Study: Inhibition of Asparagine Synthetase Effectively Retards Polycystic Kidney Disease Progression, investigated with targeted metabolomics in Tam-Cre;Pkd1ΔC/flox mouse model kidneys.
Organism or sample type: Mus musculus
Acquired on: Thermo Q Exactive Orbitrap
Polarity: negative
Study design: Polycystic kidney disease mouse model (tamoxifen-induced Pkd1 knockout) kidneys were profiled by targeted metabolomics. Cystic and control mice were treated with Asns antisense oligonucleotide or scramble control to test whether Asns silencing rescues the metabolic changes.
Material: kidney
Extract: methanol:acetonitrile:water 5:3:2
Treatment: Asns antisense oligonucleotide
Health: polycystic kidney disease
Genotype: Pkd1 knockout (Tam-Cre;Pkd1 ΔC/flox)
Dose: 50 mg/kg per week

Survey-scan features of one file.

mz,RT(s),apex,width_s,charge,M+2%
333.111,111,1.6e5,1,-,-
359.135,111,1.5e5,1,-,-
514.673,111,1.4e5,1,2,-
373.150,111,1.4e5,1,-,-
321.211,111,1.1e5,3,-,-
283.110,111,1.1e5,1,-,-
445.138,111,1.1e5,3,-,-
261.026,111,1.1e5,5,-,-
241.108,111,1.1e5,3,-,-
257.103,111,1.0e5,4,-,-
349.106,111,9.1e4,1,-,-
387.202,111,8.7e4,6,-,-
259.119,111,6.6e4,5,-,-
361.010,111,5.4e4,6,-,-
221.067,111,6.5e5,5,-,-
302.073,111,5.6e5,5,1,9
293.179,111,2.2e5,2,1,-
267.073,111,2.0e5,6,-,-
341.000,111,1.1e5,4,-,-
307.065,111,1.1e5,4,-,-
273.153,111,1.0e5,2,-,-
256.846,111,7.5e4,4,-,-
305.179,111,7.2e4,3,-,-
337.009,111,7.1e4,5,-,-
303.073,111,6.7e4,5,-,-
278.051,111,6.4e4,5,-,-
273.098,111,5.4e4,4,-,-
340.002,112,2.7e5,5,-,-
276.054,112,1.7e5,5,-,-
301.158,112,1.1e5,1,-,-
352.188,112,7.7e4,1,-,-
259.155,112,7.4e4,5,-,-
267.160,112,6.3e4,4,-,-
412.966,112,2.3e5,1,-,-
305.032,112,2.2e5,7,-,-
327.164,112,1.6e5,2,-,-
368.976,112,1.4e5,1,-,-
99.045,112,8.7e4,10,-,-
333.156,112,8.6e4,5,-,-
222.067,112,7.4e4,4,-,-
375.166,112,6.6e4,7,-,-
97.066,112,5.3e4,2,-,-
114.934,112,3.2e5,7,-,-
444.142,112,1.6e5,4,-,-
237.117,112,1.4e5,1,-,-
392.211,112,1.1e5,2,-,-
155.071,112,9.6e4,12,-,-
321.156,112,8.9e4,4,-,-
383.010,112,6.8e4,6,-,-
205.107,112,6.6e4,9,-,-
436.283,113,3.1e5,4,1,-
146.025,113,3.0e5,4,-,-
281.088,113,1.3e5,5,-,-
317.161,113,1.3e5,5,-,-
326.122,113,9.1e4,2,-,-
355.195,113,8.4e4,3,-,-
113.061,113,7.8e4,17,-,-
161.936,113,7.7e4,12,-,-
591.354,113,7.7e4,1,-,-
287.169,113,7.6e4,2,-,-
293.143,113,5.7e5,1,1,37
121.030,113,3.9e5,6,-,-
353.179,113,8.3e4,2,-,-
320.190,113,8.1e4,1,-,-
573.292,113,8.0e4,2,-,-
343.158,113,7.0e4,2,-,-
222.070,113,6.6e4,4,-,-
251.113,113,5.7e4,7,-,-
375.202,113,5.6e4,6,-,-
285.117,113,3.2e5,1,-,-
263.169,113,1.2e5,2,-,-
94.981,113,8.7e4,8,-,-
265.130,113,8.6e4,1,-,-
646.334,113,6.8e4,1,-,-
482.261,113,2.4e5,2,-,-
201.113,113,2.0e5,2,-,-
446.170,113,1.4e5,3,-,-
636.261,113,1.3e5,2,-,-
135.045,113,1.3e5,3,-,-
310.164,113,1.2e5,2,-,-
342.101,113,1.2e5,2,-,-
240.994,113,1.1e5,1,-,-
153.092,113,9.8e4,1,-,-
255.160,113,9.3e4,3,-,-
316.185,113,9.2e4,1,-,-
632.318,113,6.7e4,2,-,-
221.114,113,6.6e4,2,-,-
324.179,113,6.6e4,2,-,-
470.261,113,6.5e4,5,-,-
225.150,113,6.4e4,2,-,-
395.192,113,6.2e4,2,-,-
231.087,113,5.9e4,7,-,-
161.100,114,5.5e5,11,-,-
201.150,114,2.6e5,2,-,-
182.989,114,2.3e5,5,-,-
255.010,114,1.8e5,2,-,-
253.093,114,1.5e5,8,-,-
304.213,114,1.3e5,1,-,-
341.179,114,1.2e5,4,-,-
403.234,114,1.2e5,2,-,-
419.151,114,1.0e5,4,-,-
504.310,114,9.5e4,1,-,-
580.326,114,9.3e4,2,-,-
193.087,114,7.3e4,3,-,-
335.171,114,7.2e4,2,-,-
349.187,114,7.2e4,2,-,-
554.302,114,6.3e4,2,-,-
449.130,114,5.8e4,5,-,-
284.107,114,5.4e4,4,-,-
185.118,114,4.6e5,2,-,-
283.137,114,2.1e5,1,-,-
373.187,114,1.1e5,13,-,-
290.197,114,9.8e4,1,-,-
305.161,114,9.3e4,6,-,-
238.102,114,7.4e4,8,-,-
526.315,114,6.3e4,1,-,-
197.118,114,6.0e4,6,-,-
78.919,114,4.6e5,4,-,-
664.419,114,1.7e5,4,-,-
241.145,114,1.3e5,3,-,-
418.227,114,1.3e5,2,-,-
540.331,114,1.1e5,2,-,-
69.296,114,1.0e5,1,-,-
309.171,114,6.6e4,3,-,-
406.227,114,6.0e4,1,-,-
213.056,114,5.8e4,1,-,-
225.062,114,1.9e5,2,-,-
534.984,114,1.6e5,1,-,-
520.368,114,1.2e5,1,-,-
301.129,114,9.5e4,4,-,-
211.046,114,8.5e4,1,-,-
221.128,114,8.1e4,4,-,-
362.162,114,7.3e4,1,-,-
417.102,114,7.0e4,1,-,-
263.129,114,5.4e4,2,-,-
345.172,115,5.2e5,1,1,-
540.367,115,4.5e5,4,1,-
555.376,115,4.4e5,1,1,-
309.153,115,3.6e5,2,1,15
526.351,115,2.8e5,4,1,-
661.366,115,2.5e5,2,1,-
69.296,115,1.8e5,1,-,-
577.358,115,1.6e5,1,-,-
476.979,115,1.4e5,1,-,-
515.290,115,1.3e5,1,-,-
156.991,115,9.0e4,20,-,-
590.346,115,8.6e4,1,-,-
253.051,115,8.0e4,1,-,-
685.457,115,7.1e4,2,-,-
387.166,115,5.9e4,5,-,-
335.143,115,5.5e4,1,-,-
568.362,115,4.9e5,4,1,-
359.065,115,3.8e5,8,1,-
244.138,115,2.5e5,3,-,-
505.233,115,2.1e5,1,-,-
263.165,115,1.6e5,1,-,-
307.159,115,1.5e5,2,-,-
479.301,115,1.3e5,1,-,-
315.145,115,1.3e5,6,-,-
604.362,115,1.2e5,2,-,-
520.268,115,1.0e5,2,-,-
217.854,115,9.9e4,3,-,-
643.289,115,5.6e5,2,1,-
283.104,115,5.3e5,9,-,-
216.854,115,4.7e5,3,-,-
266.148,115,3.4e5,1,-,-
595.289,115,2.7e5,2,1,-
568.268,115,2.7e5,1,1,-
543.340,115,2.1e5,1,-,-
333.135,115,1.7e5,1,-,-
397.078,115,1.4e5,1,-,-
444.243,115,1.3e5,2,-,-
414.232,115,1.2e5,1,-,-
68.810,115,1.1e5,1,-,-
183.012,115,1.0e5,2,-,-
347.151,115,8.4e4,1,-,-
96.960,115,7.5e4,1,-,-
96.959,115,6.8e4,2,-,-
360.191,115,6.3e4,2,-,-
371.207,115,5.5e4,3,-,-
431.193,115,5.5e4,3,-,-
365.073,115,4.7e5,1,-,-
129.092,115,4.0e5,4,-,-
587.307,115,2.8e5,1,-,-
239.067,115,2.8e5,1,-,-
345.050,115,2.2e5,9,-,-
161.914,115,1.4e5,7,-,-
313.115,115,1.4e5,10,-,-
589.360,115,1.2e5,2,-,-
649.330,115,1.1e5,1,-,-
365.140,115,8.7e4,1,-,-
239.093,115,7.4e4,6,-,-
467.301,115,7.3e4,1,-,-
257.103,115,6.8e4,3,-,-
118.016,115,5.3e4,4,-,-
569.391,116,2.1e5,1,-,-
79.958,116,1.1e5,4,-,-
622.372,116,7.9e4,2,-,-
665.423,116,7.9e4,4,-,-
160.038,116,7.8e4,34,-,-
